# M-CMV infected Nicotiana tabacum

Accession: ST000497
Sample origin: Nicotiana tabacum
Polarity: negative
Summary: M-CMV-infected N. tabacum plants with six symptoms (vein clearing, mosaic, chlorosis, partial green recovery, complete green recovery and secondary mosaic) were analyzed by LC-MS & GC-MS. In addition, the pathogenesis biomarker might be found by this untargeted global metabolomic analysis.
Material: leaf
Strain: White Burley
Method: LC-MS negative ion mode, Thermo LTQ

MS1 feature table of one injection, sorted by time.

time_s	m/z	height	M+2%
217	274.1	4.9e2	-
218	228.2	2.7e3	-
218	215.1	2.5e3	-
218	851.4	1.2e3	-
218	372.6	7.2e2	-
218	400.1	5.3e2	-
218	194.1	5.2e2	-
218	557.1	5.0e2	-
218	381.2	4.9e2	-
218	345.3	4.8e2	-
218	601.0	1.6e3	-
218	379.2	1.0e3	-
218	371.3	9.2e2	-
218	494.3	8.5e2	-
218	493.5	8.4e2	-
218	455.5	7.9e2	-
218	579.2	5.7e2	-
218	521.3	4.9e2	-
219	444.4	4.1e3	-
219	461.4	2.0e3	-
219	468.4	1.4e3	-
219	881.6	7.8e2	-
219	859.3	2.4e3	-
219	858.6	2.2e3	-
219	895.4	2.0e3	-
219	896.3	2.0e3	23
219	885.1	1.7e3	-
219	865.2	1.5e3	19
219	882.5	8.6e2	-
219	881.0	8.0e2	-
219	855.7	5.3e2	-
219	443.4	5.0e2	-
219	904.3	4.7e2	-
219	903.2	4.7e2	-
220	114.1	2.1e3	-
220	742.4	1.3e3	-
220	758.3	6.8e2	-
220	487.6	6.1e2	-
220	607.4	5.9e2	-
220	407.2	5.9e2	-
220	389.5	5.2e2	-
220	780.3	5.1e2	-
220	446.4	3.9e3	9
220	585.4	9.6e2	-
220	324.1	9.5e2	-
220	258.4	7.1e2	-
220	764.4	6.1e2	-
220	564.9	5.5e2	-
220	490.4	5.0e2	-
221	221.0	4.5e3	-
221	603.1	3.1e3	-
221	720.4	2.2e3	-
221	736.3	9.0e2	-
221	420.4	7.7e2	-
221	853.4	7.4e2	-
221	559.3	7.1e2	-
221	837.4	2.9e3	-
221	488.4	2.2e3	-
221	851.2	1.3e3	-
221	349.2	7.4e2	-
221	500.5	6.6e2	-
221	689.4	4.8e2	-
222	481.3	2.1e3	-
222	889.3	1.0e3	-
222	350.2	9.2e2	-
222	387.2	8.6e2	-
222	507.3	5.5e2	-
222	266.1	5.5e2	-
222	673.3	5.3e2	-
222	272.4	9.8e2	-
222	743.3	5.5e2	-
222	513.3	5.3e2	-
222	543.3	5.1e2	-
222	365.1	4.9e2	-
222	462.7	4.7e2	-
223	819.4	2.9e3	-
223	649.1	9.9e2	-
223	435.2	5.5e2	-
223	275.1	4.7e2	-
223	463.2	2.5e3	24
223	160.3	2.0e3	-
223	509.4	1.7e3	-
223	891.1	1.7e3	23
223	884.4	1.6e3	-
223	731.5	8.0e2	-
223	652.3	6.8e2	-
223	156.1	6.6e2	-
223	404.2	6.4e2	-
223	425.3	5.0e2	-
224	127.0	2.6e3	-
224	341.2	2.1e3	-
224	220.3	9.7e2	-
224	585.4	8.5e2	-
224	364.3	7.4e2	-
224	405.3	1.2e3	-
224	276.4	5.0e2	-
225	321.2	3.0e3	-
225	264.3	8.8e2	-
225	224.1	7.1e2	-
225	600.5	6.6e2	-
225	396.0	6.4e2	-
225	316.2	5.2e2	-
225	253.2	2.5e3	-
225	351.2	1.0e3	-
225	703.4	9.0e2	-
225	965.4	6.9e2	-
225	252.2	5.2e2	-
226	938.2	4.3e3	24
226	587.5	1.9e3	-
226	307.2	5.8e2	-
226	595.5	4.9e2	-
226	337.1	1.6e3	-
226	372.7	1.3e3	-
226	576.4	1.2e3	-
226	312.5	5.2e2	-
226	434.9	5.0e2	-
226	248.1	4.9e2	-
226	519.1	4.8e2	-
226	640.4	4.7e2	-
227	289.2	3.5e3	28
227	444.3	2.4e3	-
227	373.1	1.1e3	-
227	337.3	1.1e3	-
227	547.2	4.9e2	-
227	745.5	4.9e2	-
227	539.1	4.8e2	-
227	821.3	3.9e3	-
227	517.5	2.7e3	-
227	698.3	1.5e3	-
227	236.4	1.1e3	-
227	809.4	7.8e2	-
227	338.3	7.6e2	-
227	140.1	7.5e2	-
227	363.3	7.0e2	-
227	720.3	6.8e2	-
227	447.2	6.5e2	-
227	410.2	5.4e2	-
227	659.5	5.3e2	-
227	347.1	5.1e2	-
228	820.6	2.4e3	-
228	313.2	1.1e3	-
228	852.4	9.4e2	-
228	983.1	7.5e2	-
228	428.3	7.2e2	-
228	328.4	6.2e2	-
228	461.2	6.0e2	-
228	439.1	2.2e3	-
228	329.4	1.6e3	-
228	453.3	1.4e3	-
228	280.5	1.3e3	-
228	441.2	9.9e2	-
228	456.4	8.7e2	-
228	367.2	6.3e2	-
228	841.4	6.2e2	-
228	863.4	5.3e2	-
228	326.5	5.2e2	-
229	401.9	3.2e3	-
229	341.2	3.0e3	-
229	825.4	1.9e3	23
229	897.3	1.4e3	-
229	864.5	9.9e2	-
229	874.3	9.3e2	-
229	898.7	8.1e2	-
229	847.3	7.8e2	-
229	475.4	6.8e2	-
229	871.4	5.7e2	-
229	879.0	1.6e3	19
229	417.3	1.4e3	-
229	435.4	7.4e2	-
229	282.1	6.6e2	-
229	894.5	6.2e2	-
229	983.5	5.9e2	-
229	558.5	4.9e2	-
229	555.6	4.8e2	-
230	339.2	1.5e3	-
230	431.2	5.2e2	-
230	388.6	9.3e2	-
230	257.2	7.2e2	-
231	636.5	8.8e2	-
231	278.3	8.5e2	-
231	632.5	8.5e2	-
231	393.4	8.3e2	-
231	793.5	7.0e2	-
231	433.2	6.7e2	-
231	468.5	5.8e2	-
231	451.2	5.8e2	-
231	301.2	1.3e3	-
231	412.8	7.2e2	-
231	528.5	5.3e2	-
231	405.1	5.3e2	-
232	288.1	2.2e3	-
232	391.3	1.2e3	-
232	429.3	9.9e2	-
232	432.3	6.1e2	-
232	156.2	6.0e2	-
232	452.3	5.2e2	-
232	821.3	3.5e3	16
232	453.3	2.0e3	-
232	858.4	1.1e3	-
232	597.4	5.2e2	-
